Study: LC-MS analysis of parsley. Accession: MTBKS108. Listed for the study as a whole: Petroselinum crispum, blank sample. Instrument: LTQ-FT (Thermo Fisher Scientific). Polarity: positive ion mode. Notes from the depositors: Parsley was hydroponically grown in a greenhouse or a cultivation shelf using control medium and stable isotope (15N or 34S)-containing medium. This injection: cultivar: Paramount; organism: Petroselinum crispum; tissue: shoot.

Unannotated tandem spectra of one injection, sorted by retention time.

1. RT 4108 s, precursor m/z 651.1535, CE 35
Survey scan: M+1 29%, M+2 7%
271.0479 = 100; 433.0951 = 5; 475.2403 = 2; 519.1735 = 59; 565.0582 = 6; 633.3969 = 3

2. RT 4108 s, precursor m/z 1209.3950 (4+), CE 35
644.9507 = 4; 885.6113 = 3; 902.9302 = 5; 1036.8040 = 3; 1055.6394 = 4; 1056.3978 = 3; 1117.6592 = 4; 1146.1849 = 3; 1156.8765 = 3; 1177.7896 = 4; 1251.6105 = 3; 1256.2998 = 12; 1261.7590 = 14; 1262.5149 = 26; 1300.0933 = 3; 1318.6804 = 3; 1332.5914 = 3; 1370.0321 = 3; 1393.7365 = 7; 1394.4706 = 11; 1399.2587 = 3; 1421.7445 = 6; 1427.8846 = 13; 1452.3962 = 4; 1467.6187 = 3; 1468.3706 = 4; 1471.0748 = 9; 1476.8654 = 100; 1477.9484 = 5; 1558.9784 = 4; 1574.7273 = 3; 1590.7445 = 3; 1668.7750 = 3; 1678.5016 = 3; 1757.2650 = 3; 1765.6877 = 3

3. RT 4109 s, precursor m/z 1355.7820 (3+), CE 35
1128.6016 = 4; 1146.3640 = 5; 1154.6741 = 7; 1183.4026 = 17; 1192.2625 = 4; 1198.1243 = 74; 1218.8550 = 4; 1223.4338 = 3; 1231.8784 = 17; 1247.3717 = 51; 1249.7509 = 5; 1269.5046 = 5; 1297.4761 = 4; 1303.2988 = 5; 1304.0046 = 12; 1319.7351 = 8; 1332.3485 = 4; 1337.8450 = 4; 1338.6897 = 5; 1403.7865 = 6; 1460.5361 = 13; 1530.0282 = 8; 1536.9894 = 5; 1537.6569 = 3; 1555.2090 = 5; 1572.6898 = 4; 1591.0494 = 13; 1647.9230 = 16; 1648.6935 = 3; 1704.4855 = 8; 1740.2688 = 4; 1748.3278 = 3; 1788.2692 = 6; 1796.6047 = 100; 1827.3788 = 3; 1847.1477 = 4

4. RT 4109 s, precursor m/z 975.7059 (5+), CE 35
544.2803 = 11; 590.1651 = 12; 609.4590 = 12; 610.0831 = 11; 633.7623 = 17; 634.4022 = 12; 645.0706 = 20; 654.3156 = 16; 752.3641 = 16; 844.4321 = 12; 880.4688 = 29; 881.4832 = 15; 884.6749 = 25; 893.3275 = 40; 903.4157 = 13; 942.3456 = 28; 949.9907 = 14; 958.8589 = 20; 1039.4999 = 12; 1148.5371 = 29; 1149.5366 = 20; 1178.7671 = 16; 1184.0555 = 43; 1184.9266 = 34; 1190.1436 = 78; 1190.9318 = 13; 1213.9858 = 30; 1276.0225 = 14; 1284.2015 = 23; 1312.5659 = 100; 1313.5415 = 58; 1386.1205 = 64; 1387.1234 = 24; 1478.9091 = 20; 1479.6046 = 72; 1480.4868 = 35

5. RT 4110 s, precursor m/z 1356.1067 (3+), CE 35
570.5005 = 7; 656.0411 = 4; 1152.5995 = 5; 1154.8566 = 9; 1183.3049 = 11; 1189.9399 = 3; 1192.7993 = 3; 1198.3662 = 63; 1218.9208 = 13; 1227.9075 = 4; 1231.7950 = 16; 1247.2576 = 35; 1248.0515 = 4; 1269.4652 = 8; 1288.5386 = 5; 1291.1216 = 5; 1303.2336 = 14; 1304.0588 = 9; 1329.3441 = 4; 1338.2308 = 7; 1403.8539 = 18; 1459.8973 = 4; 1460.6029 = 8; 1536.9271 = 3; 1554.9847 = 8; 1590.7455 = 4; 1643.1768 = 4; 1648.1997 = 25; 1748.1146 = 4; 1748.9695 = 3; 1787.7838 = 6; 1796.6774 = 100; 1797.5100 = 16; 1847.4357 = 8; 1882.0594 = 4; 1959.3651 = 4

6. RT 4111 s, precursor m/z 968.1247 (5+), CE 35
356.1880 = 11; 539.7316 = 23; 557.4160 = 11; 587.3987 = 14; 633.8528 = 26; 637.3260 = 15; 654.0141 = 12; 686.2597 = 10; 719.6073 = 9; 741.3169 = 26; 785.1306 = 13; 836.3025 = 18; 844.4798 = 12; 856.9265 = 12; 872.4382 = 16; 873.3145 = 14; 879.5639 = 25; 882.3014 = 11; 890.5211 = 12; 895.8907 = 21; 909.6522 = 36; 931.6699 = 12; 935.2021 = 17; 938.6621 = 18; 946.1870 = 96; 949.3975 = 80; 950.1895 = 11; 1016.8718 = 58; 1098.0381 = 26; 1102.6837 = 100; 1106.1479 = 26; 1107.0635 = 19; 1163.0686 = 11; 1168.2456 = 34; 1212.4609 = 22; 1261.2272 = 77

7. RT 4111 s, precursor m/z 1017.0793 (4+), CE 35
308.2832 = 8; 497.8270 = 10; 604.3772 = 8; 690.5199 = 19; 715.6143 = 7; 778.2766 = 11; 818.5170 = 11; 832.1628 = 14; 836.3452 = 7; 854.2313 = 22; 933.8879 = 6; 950.4600 = 10; 952.5073 = 11; 954.4756 = 8; 965.3917 = 37; 970.3342 = 20; 972.4197 = 14; 973.8918 = 13; 977.9565 = 9; 978.9901 = 16; 979.7612 = 8; 980.4534 = 10; 981.3828 = 21; 993.4885 = 40; 998.4032 = 100; 999.6019 = 19; 1000.5400 = 6; 1001.8158 = 17; 1019.1339 = 7; 1076.9785 = 11; 1084.4048 = 47; 1131.5691 = 5; 1209.0325 = 18; 1256.9899 = 10; 1406.1205 = 8; 1708.6212 = 6

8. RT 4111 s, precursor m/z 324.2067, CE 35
212.0806 = 3; 268.1813 = 100

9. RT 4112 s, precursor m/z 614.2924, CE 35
239.9834 = 8; 255.2146 = 8; 281.1849 = 6; 315.3201 = 11; 319.2967 = 7; 341.2833 = 23; 369.1530 = 11; 378.7863 = 11; 383.3556 = 8; 412.3651 = 7; 431.9424 = 7; 446.3922 = 7; 448.1995 = 11; 452.2996 = 17; 465.2401 = 15; 471.1036 = 9; 477.3038 = 11; 485.8795 = 9; 522.3926 = 8; 529.5895 = 17; 531.5938 = 6; 534.3436 = 8; 535.9059 = 7; 567.9838 = 6; 570.3106 = 50; 577.5767 = 12; 578.3005 = 9; 582.5181 = 15; 583.5462 = 10; 585.9898 = 28; 592.9711 = 11; 595.3475 = 100; 596.3141 = 57; 597.3267 = 17; 601.7698 = 8; 604.7523 = 18

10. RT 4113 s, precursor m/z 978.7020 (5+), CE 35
590.2447 = 23; 633.7853 = 17; 645.0779 = 17; 653.9042 = 17; 701.7913 = 26; 751.8858 = 23; 809.1348 = 20; 816.4852 = 17; 830.6322 = 25; 893.7182 = 39; 940.3294 = 20; 945.8904 = 28; 950.0332 = 23; 958.9966 = 18; 959.6039 = 23; 960.4818 = 20; 961.2709 = 16; 1073.7449 = 20; 1110.3573 = 16; 1117.1917 = 29; 1120.8788 = 17; 1121.6018 = 38; 1156.3640 = 43; 1157.2501 = 25; 1188.8870 = 17; 1189.8693 = 19; 1191.1748 = 28; 1192.1241 = 38; 1192.7782 = 19; 1195.6292 = 19; 1320.5682 = 100; 1321.3678 = 46; 1393.8683 = 52; 1394.7579 = 24; 1487.1997 = 66; 1488.1508 = 46

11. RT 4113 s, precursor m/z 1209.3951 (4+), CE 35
665.4957 = 4; 740.8984 = 5; 772.5043 = 4; 959.2096 = 5; 1036.9508 = 10; 1037.8176 = 6; 1055.4435 = 8; 1096.6011 = 4; 1151.2568 = 5; 1168.8160 = 7; 1192.5940 = 4; 1195.5742 = 5; 1252.8761 = 8; 1255.9705 = 5; 1256.6575 = 8; 1261.8414 = 37; 1262.6573 = 5; 1356.5889 = 21; 1371.5403 = 6; 1394.3446 = 7; 1421.9056 = 17; 1427.8435 = 37; 1441.3917 = 4; 1451.5834 = 6; 1453.1127 = 6; 1459.2269 = 6; 1461.8207 = 8; 1465.2592 = 13; 1470.8655 = 27; 1471.8959 = 5; 1476.9279 = 100; 1666.6351 = 4; 1757.6633 = 6; 1793.7825 = 4; 1816.6350 = 5; 1891.8392 = 10

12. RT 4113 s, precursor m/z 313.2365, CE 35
277.2593 = 11; 295.2245 = 100

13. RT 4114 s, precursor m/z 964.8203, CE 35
297.2938 = 7; 353.0894 = 10; 410.2890 = 15; 520.5765 = 9; 566.4242 = 17; 591.0772 = 6; 598.7593 = 7; 639.1965 = 11; 675.6867 = 6; 680.0837 = 14; 689.3333 = 7; 713.9948 = 14; 725.7807 = 20; 752.6363 = 19; 756.1695 = 15; 769.5220 = 6; 770.3331 = 20; 783.5176 = 11; 800.9243 = 18; 802.5180 = 37; 807.0117 = 9; 814.6002 = 15; 826.7836 = 23; 834.6714 = 10; 843.6723 = 8; 848.3551 = 10; 874.0289 = 6; 892.4921 = 14; 894.1214 = 30; 897.9805 = 6; 920.5936 = 11; 928.1279 = 19; 937.7139 = 21; 946.1381 = 100; 947.6284 = 14; 948.7957 = 15

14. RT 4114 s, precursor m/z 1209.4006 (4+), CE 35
451.5312 = 44; 878.4612 = 29; 1069.7318 = 62; 1110.8940 = 59; 1155.7913 = 39; 1179.8240 = 98; 1191.7806 = 100; 1897.7941 = 26

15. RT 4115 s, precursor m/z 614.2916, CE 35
299.0181 = 7; 341.2260 = 20; 347.2803 = 14; 349.2590 = 9; 380.2595 = 11; 385.9328 = 8; 398.0750 = 8; 408.0397 = 14; 421.2089 = 8; 441.1702 = 9; 452.3386 = 17; 463.2766 = 11; 480.3297 = 15; 483.3113 = 7; 497.4493 = 20; 510.5953 = 7; 513.8495 = 7; 515.5795 = 12; 533.6051 = 22; 538.6741 = 24; 552.8685 = 11; 555.5508 = 20; 559.4492 = 10; 564.4666 = 10; 569.6821 = 10; 570.5923 = 9; 571.5434 = 9; 577.3637 = 9; 586.9231 = 14; 589.1862 = 9; 593.7796 = 10; 595.3027 = 62; 596.3928 = 100; 597.3714 = 28; 599.3170 = 8; 608.4379 = 15

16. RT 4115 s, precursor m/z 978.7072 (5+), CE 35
590.3766 = 14; 634.4937 = 14; 654.1913 = 27; 701.8565 = 14; 751.0168 = 31; 752.3573 = 41; 809.4394 = 18; 893.9089 = 39; 940.2292 = 20; 945.5236 = 20; 950.1751 = 49; 959.1716 = 27; 959.9588 = 41; 960.9775 = 20; 1014.6765 = 16; 1073.4487 = 32; 1116.6763 = 63; 1120.6710 = 22; 1147.5371 = 24; 1156.2689 = 73; 1157.1852 = 17; 1182.4797 = 32; 1189.1982 = 28; 1191.6031 = 68; 1192.3064 = 19; 1193.0374 = 28; 1198.6431 = 14; 1280.1862 = 24; 1318.8319 = 23; 1320.5228 = 100; 1321.4186 = 29; 1394.1978 = 49; 1395.0321 = 18; 1478.0398 = 17; 1487.2089 = 33; 1488.0287 = 40

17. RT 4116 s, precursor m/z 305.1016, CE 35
203.0345 = 100; 287.2505 = 4

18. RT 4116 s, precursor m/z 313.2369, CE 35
277.2603 = 10; 295.2354 = 100

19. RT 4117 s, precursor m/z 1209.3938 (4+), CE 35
609.6099 = 10; 686.5052 = 31; 813.5114 = 29; 923.3386 = 9; 985.6000 = 7; 1030.5593 = 36; 1081.6919 = 12; 1089.7158 = 17; 1093.7483 = 47; 1123.9603 = 37; 1137.6875 = 13; 1159.5837 = 32; 1165.3003 = 9; 1173.9724 = 10; 1183.9014 = 15; 1187.1863 = 33; 1191.9855 = 45; 1389.9261 = 33; 1460.3352 = 100; 1502.0826 = 18; 1636.0040 = 8; 1978.7916 = 36

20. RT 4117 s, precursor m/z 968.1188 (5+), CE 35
275.1227 = 5; 507.3466 = 5; 554.4467 = 5; 558.6027 = 6; 639.7683 = 5; 684.4727 = 5; 685.2976 = 9; 738.6523 = 11; 743.8022 = 8; 761.2300 = 5; 763.6367 = 10; 767.1370 = 5; 801.0663 = 7; 806.4214 = 5; 820.5364 = 8; 835.4072 = 7; 906.9654 = 5; 909.4743 = 7; 916.9647 = 21; 923.7944 = 12; 936.4907 = 15; 946.0471 = 51; 948.7339 = 20; 949.3945 = 19; 950.3403 = 14; 1017.0739 = 13; 1044.0892 = 6; 1045.0973 = 8; 1055.1758 = 5; 1102.8109 = 100; 1107.3784 = 10; 1112.1211 = 5; 1163.6902 = 5; 1212.2705 = 15; 1290.3101 = 7; 1364.3003 = 7

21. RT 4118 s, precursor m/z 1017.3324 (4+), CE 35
765.7877 = 38; 778.0001 = 26; 786.9344 = 14; 822.1782 = 8; 842.9437 = 11; 850.9084 = 11; 855.6554 = 11; 870.9819 = 12; 878.7330 = 75; 879.4418 = 34; 914.4189 = 42; 971.0814 = 100; 973.8611 = 8; 980.9468 = 8; 998.2067 = 9; 999.1992 = 10; 999.9955 = 7; 1054.8326 = 14; 1063.7561 = 58; 1064.4819 = 39; 1078.7882 = 9; 1120.3510 = 64; 1126.8424 = 8; 1146.6354 = 11; 1154.9685 = 69; 1155.9067 = 97; 1156.8340 = 17; 1183.2657 = 46; 1184.0297 = 29; 1198.6179 = 21; 1212.3679 = 13; 1213.3419 = 10; 1247.7007 = 53; 1268.8862 = 25; 1269.4939 = 16; 1468.5187 = 8

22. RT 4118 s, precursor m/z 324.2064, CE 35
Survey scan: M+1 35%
212.0479 = 4; 268.1661 = 100

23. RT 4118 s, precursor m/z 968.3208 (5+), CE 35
410.3962 = 6; 653.9603 = 8; 687.4979 = 6; 752.0813 = 5; 808.6293 = 9; 810.5820 = 5; 872.7888 = 37; 883.7441 = 6; 886.6133 = 5; 908.6513 = 5; 909.4028 = 16; 916.9594 = 8; 931.8250 = 15; 940.6063 = 7; 946.2915 = 44; 947.1024 = 12; 948.7840 = 4; 950.1230 = 24; 955.3696 = 5; 1046.3734 = 4; 1054.3647 = 6; 1055.4607 = 11; 1065.8850 = 6; 1098.4414 = 8; 1102.9233 = 100; 1107.3091 = 19; 1115.7034 = 5; 1168.8435 = 9; 1199.5067 = 9; 1201.7811 = 5; 1250.9254 = 7; 1254.9680 = 11; 1260.8961 = 18; 1261.4983 = 39; 1293.2970 = 5; 1348.6760 = 9

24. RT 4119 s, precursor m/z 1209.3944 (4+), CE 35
431.4435 = 14; 646.1598 = 78; 715.5448 = 83; 753.4805 = 74; 871.8073 = 66; 872.5977 = 15; 890.3064 = 52; 977.8531 = 70; 1004.7754 = 71; 1030.7856 = 42; 1037.0420 = 71; 1084.9435 = 18; 1087.7642 = 14; 1146.8909 = 51; 1164.3857 = 51; 1165.3687 = 51; 1174.0415 = 89; 1193.0411 = 63; 1386.1260 = 31; 1393.0621 = 96; 1476.1659 = 34; 1517.1786 = 75; 1531.9294 = 26; 1602.0825 = 26; 1608.9916 = 77; 1671.7286 = 100; 1865.1613 = 16

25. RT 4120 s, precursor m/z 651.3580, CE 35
271.0894 = 100; 433.1060 = 6; 475.2389 = 5; 519.1548 = 62; 565.1767 = 5; 632.3927 = 3; 633.2474 = 3

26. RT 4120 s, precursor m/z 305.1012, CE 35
203.0302 = 100; 287.3008 = 3

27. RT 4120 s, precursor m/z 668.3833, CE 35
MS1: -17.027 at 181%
262.9646 = 8; 281.9993 = 13; 283.1986 = 29; 287.0117 = 7; 300.2081 = 9; 327.1402 = 9; 331.2349 = 10; 363.2620 = 9; 384.3892 = 17; 429.1851 = 17; 443.3793 = 19; 453.2553 = 8; 457.5154 = 13; 468.2729 = 13; 469.2877 = 10; 480.4495 = 13; 496.4635 = 7; 506.6057 = 16; 514.5653 = 12; 536.3922 = 11; 548.9451 = 7; 564.8842 = 8; 576.9869 = 15; 594.3740 = 9; 599.3318 = 7; 601.1010 = 14; 602.5760 = 37; 603.2883 = 28; 607.4852 = 7; 624.3642 = 12; 633.0877 = 17; 637.6634 = 35; 638.5381 = 9; 646.6895 = 25; 649.3551 = 30; 650.2900 = 100

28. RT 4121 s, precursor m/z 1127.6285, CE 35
525.3082 = 58; 570.5708 = 28; 579.6812 = 26; 609.4579 = 67; 639.9688 = 17; 717.1450 = 58; 732.5123 = 62; 755.3076 = 50; 786.3465 = 92; 827.0244 = 76; 954.6373 = 84; 989.5336 = 89; 1035.4446 = 31; 1049.9399 = 25; 1082.5985 = 28; 1083.7371 = 7; 1108.7759 = 18; 1109.4717 = 67; 1110.6913 = 100; 1119.3767 = 12

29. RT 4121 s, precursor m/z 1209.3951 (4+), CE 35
513.5485 = 19; 621.4548 = 26; 658.9247 = 34; 725.3525 = 8; 843.4055 = 26; 852.9777 = 37; 860.2367 = 39; 939.8114 = 22; 954.3304 = 49; 980.8470 = 47; 1043.6581 = 14; 1046.1975 = 13; 1125.6041 = 8; 1156.2521 = 100; 1164.7698 = 24; 1166.0887 = 20; 1191.3696 = 83; 1193.1121 = 22; 1229.7271 = 11; 1237.5632 = 51; 1254.6138 = 25; 1284.9086 = 78; 1306.5903 = 12; 1317.6877 = 28; 1327.2930 = 21; 1405.4292 = 49; 1448.8389 = 32; 1451.1089 = 38; 1475.2404 = 43; 1507.7544 = 65; 1558.9382 = 20; 1562.7911 = 64; 1656.5319 = 55; 1667.5912 = 29; 1697.0826 = 22; 1801.0907 = 55

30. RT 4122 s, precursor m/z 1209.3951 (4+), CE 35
629.2393 = 32; 645.0807 = 77; 674.2162 = 29; 724.8014 = 29; 775.2902 = 26; 798.6173 = 34; 799.3378 = 52; 945.9506 = 50; 950.8517 = 60; 1037.3440 = 29; 1042.1626 = 34; 1090.3719 = 32; 1111.3135 = 30; 1156.6633 = 37; 1164.3076 = 31; 1174.6345 = 62; 1183.9004 = 32; 1189.4624 = 28; 1195.0027 = 60; 1257.3828 = 39; 1261.5331 = 100; 1307.1660 = 51; 1314.7993 = 38; 1332.2795 = 35; 1347.4752 = 33; 1388.0748 = 27; 1424.2323 = 41; 1450.4445 = 71; 1476.7042 = 75; 1513.6321 = 47; 1575.5660 = 33; 1584.5525 = 57; 1756.3478 = 55; 1757.4191 = 27; 1766.1874 = 28; 1845.5768 = 30

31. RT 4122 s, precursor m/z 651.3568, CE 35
271.0768 = 100; 403.2224 = 2; 433.2094 = 5; 475.1428 = 3; 519.1942 = 64; 565.1710 = 5; 633.3946 = 3

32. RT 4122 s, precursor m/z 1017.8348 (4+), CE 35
367.1616 = 9; 578.7313 = 20; 702.5623 = 9; 765.8191 = 28; 777.6193 = 18; 778.4655 = 39; 822.1564 = 27; 837.5486 = 12; 850.8717 = 18; 870.8531 = 15; 878.6527 = 100; 879.7808 = 20; 887.0802 = 17; 914.2853 = 27; 915.1344 = 11; 957.5540 = 19; 970.9272 = 75; 971.6237 = 24; 972.4236 = 9; 981.6110 = 19; 999.3794 = 25; 1054.5371 = 11; 1063.6222 = 58; 1064.3123 = 18; 1120.3269 = 72; 1126.7771 = 15; 1153.2340 = 16; 1154.7946 = 40; 1155.7997 = 29; 1183.2500 = 35; 1183.9558 = 26; 1185.8047 = 11; 1212.2427 = 14; 1247.4236 = 67; 1269.1831 = 36; 1530.2167 = 9

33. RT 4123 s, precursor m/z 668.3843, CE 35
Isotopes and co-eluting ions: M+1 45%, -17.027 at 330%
256.1212 = 8; 274.9888 = 10; 287.1031 = 6; 326.9885 = 6; 345.2043 = 7; 356.0817 = 6; 410.3488 = 9; 450.2676 = 16; 454.1326 = 8; 457.4101 = 7; 462.1083 = 9; 472.4125 = 11; 482.1950 = 13; 511.7917 = 9; 522.2971 = 9; 524.2979 = 21; 534.4379 = 11; 548.1491 = 17; 552.6810 = 11; 554.9706 = 15; 566.3469 = 14; 589.7456 = 11; 590.5056 = 7; 605.7070 = 30; 607.6533 = 12; 608.4911 = 10; 613.8958 = 7; 625.2601 = 14; 629.3759 = 12; 633.3931 = 9; 636.8557 = 8; 639.1227 = 6; 639.9431 = 10; 650.2326 = 100; 651.1437 = 22; 659.2986 = 16

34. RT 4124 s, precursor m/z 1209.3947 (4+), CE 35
546.8944 = 14; 658.5840 = 23; 704.4436 = 15; 708.5741 = 20; 751.8912 = 11; 777.7996 = 16; 888.8196 = 24; 932.6274 = 13; 950.7080 = 11; 1014.5107 = 40; 1036.7390 = 28; 1054.7812 = 23; 1057.8433 = 30; 1120.8831 = 19; 1126.0884 = 21; 1184.5564 = 32; 1191.5817 = 25; 1209.3792 = 18; 1261.3546 = 100; 1285.2534 = 41; 1309.4692 = 14; 1350.3972 = 34; 1394.0228 = 35; 1451.8875 = 39; 1460.4132 = 35; 1461.5358 = 15; 1470.3848 = 69; 1507.5640 = 47; 1570.9547 = 13; 1572.3864 = 24; 1649.1841 = 15; 1669.1490 = 13; 1716.9452 = 23; 1757.3103 = 62; 1832.4919 = 23; 1892.1965 = 21

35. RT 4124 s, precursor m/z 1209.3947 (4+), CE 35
689.5029 = 17; 777.4614 = 21; 796.1359 = 26; 839.1011 = 25; 927.4783 = 31; 956.6495 = 21; 1059.0825 = 9; 1077.9658 = 30; 1109.9463 = 81; 1148.9930 = 14; 1191.3663 = 36; 1192.3762 = 11; 1359.3999 = 7; 1601.2902 = 100; 1641.4271 = 31; 1689.3185 = 22

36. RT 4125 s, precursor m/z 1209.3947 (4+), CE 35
412.2495 = 5; 459.2515 = 4; 623.8905 = 9; 645.1082 = 4; 673.7998 = 4; 702.8278 = 9; 950.5111 = 8; 991.6350 = 5; 1028.8719 = 9; 1036.4807 = 5; 1125.5352 = 11; 1171.7074 = 10; 1175.1250 = 6; 1181.9124 = 5; 1191.7249 = 6; 1197.1576 = 7; 1255.5151 = 14; 1261.6396 = 28; 1263.0673 = 8; 1294.4019 = 9; 1331.7310 = 6; 1355.9226 = 28; 1370.5951 = 10; 1393.5648 = 18; 1421.8763 = 6; 1427.6592 = 16; 1464.9203 = 7; 1476.7372 = 100; 1483.7057 = 4; 1507.9474 = 6; 1586.5331 = 4; 1591.2660 = 8; 1594.4027 = 5; 1629.4747 = 6; 1669.8164 = 7; 1757.0237 = 9

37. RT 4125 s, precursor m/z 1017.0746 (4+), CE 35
624.5865 = 9; 665.1394 = 10; 669.4109 = 16; 737.0530 = 22; 765.5618 = 23; 777.8516 = 57; 815.6787 = 14; 837.6248 = 14; 878.9122 = 100; 880.9988 = 14; 898.9490 = 12; 907.9996 = 18; 914.4938 = 56; 959.2081 = 14; 970.7534 = 83; 973.0474 = 10; 999.5250 = 56; 1063.7128 = 80; 1064.3201 = 21; 1111.4089 = 14; 1120.2833 = 14; 1121.5984 = 9; 1146.5699 = 19; 1155.1890 = 42; 1156.2712 = 66; 1183.2583 = 9; 1198.3374 = 18; 1212.5469 = 18; 1219.0104 = 28; 1247.6006 = 50; 1261.6892 = 10; 1268.7280 = 32; 1297.4801 = 16; 1332.8104 = 12; 1401.7560 = 9; 1441.3833 = 12

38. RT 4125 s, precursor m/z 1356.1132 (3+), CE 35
570.6083 = 6; 685.6418 = 2; 1033.7776 = 2; 1154.7107 = 3; 1155.5112 = 2; 1156.6694 = 3; 1183.3582 = 7; 1186.3643 = 4; 1192.4460 = 10; 1198.2144 = 52; 1199.2753 = 3; 1218.9424 = 11; 1231.9316 = 16; 1247.2845 = 25; 1247.9321 = 11; 1263.6536 = 2; 1297.5046 = 4; 1303.1448 = 4; 1303.8179 = 9; 1332.4788 = 3; 1333.3097 = 5; 1338.2659 = 6; 1404.0956 = 9; 1405.1067 = 3; 1460.6815 = 16; 1533.9674 = 7; 1534.7527 = 4; 1554.8040 = 4; 1591.2732 = 12; 1648.3281 = 25; 1704.9399 = 6; 1748.5590 = 6; 1788.2234 = 4; 1797.0143 = 100; 1798.2264 = 5; 1847.3792 = 36

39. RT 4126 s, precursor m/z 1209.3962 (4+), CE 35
728.4395 = 46; 870.3713 = 19; 1010.6047 = 72; 1013.2856 = 47; 1017.8385 = 22; 1047.0845 = 68; 1079.7620 = 51; 1088.4917 = 15; 1116.7147 = 89; 1165.5404 = 52; 1170.6970 = 13; 1173.4174 = 28; 1174.7256 = 34; 1175.5454 = 26; 1181.6636 = 40; 1190.3976 = 100

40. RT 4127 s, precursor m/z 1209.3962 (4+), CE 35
448.8485 = 17; 552.0233 = 40; 623.5909 = 16; 668.3087 = 25; 752.0580 = 14; 825.5357 = 18; 886.0220 = 19; 955.7656 = 19; 1103.5437 = 100; 1126.8872 = 13; 1129.3391 = 21; 1138.5708 = 27; 1164.8655 = 56; 1166.2513 = 29; 1177.6895 = 35; 1192.3455 = 31; 1193.2058 = 20; 1256.2136 = 22; 1261.8022 = 15; 1276.5853 = 15; 1331.0234 = 15; 1346.9960 = 28; 1384.6921 = 15; 1415.9816 = 13; 1427.7903 = 49; 1476.2874 = 56; 1492.1339 = 12; 1649.0493 = 15; 1656.2484 = 19; 1657.8531 = 26; 1659.2697 = 40; 1737.4641 = 24; 1756.8339 = 22; 1766.4568 = 23; 1839.4435 = 26; 1867.9860 = 16
